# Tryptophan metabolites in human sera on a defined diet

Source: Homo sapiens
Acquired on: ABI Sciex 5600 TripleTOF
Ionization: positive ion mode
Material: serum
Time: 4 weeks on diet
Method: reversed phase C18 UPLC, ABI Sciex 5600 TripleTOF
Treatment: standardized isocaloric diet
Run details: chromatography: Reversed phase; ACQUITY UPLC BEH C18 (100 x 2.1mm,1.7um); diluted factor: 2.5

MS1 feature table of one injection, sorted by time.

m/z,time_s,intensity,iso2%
363.303,656,4.8e2,-
241.132,656,4.6e2,-
195.120,656,4.1e2,-
317.182,656,2.6e2,-
267.186,656,2.4e2,-
265.169,656,1.8e2,-
197.137,656,1.5e2,-
353.356,656,1.2e2,-
302.239,660,6.5e2,-
329.233,660,4.2e2,-
237.135,660,3.6e2,-
343.232,660,2.9e2,-
427.243,660,2.7e2,-
349.229,660,1.6e2,-
84.003,660,1.5e2,-
307.185,660,1.5e2,-
381.322,660,1.5e2,-
190.953,660,1.4e2,-
193.140,660,1.4e2,-
157.099,660,1.2e2,-
70.996,660,9.2e1,-
365.237,660,8.8e1,-
152.120,660,7.4e1,-
103.964,660,7.2e1,-
455.278,662,8.5e2,-
415.281,662,5.9e2,-
397.264,662,4.6e2,-
433.293,662,3.4e2,-
142.135,662,2.8e2,-
195.142,662,2.6e2,-
208.966,662,2.0e2,-
310.233,662,1.9e2,-
342.138,662,1.7e2,-
137.109,662,1.4e2,-
123.109,662,1.3e2,-
199.118,662,1.3e2,-
249.138,662,1.1e2,-
459.312,662,9.2e1,-
199.153,665,9.3e2,-
250.205,665,9.2e2,-
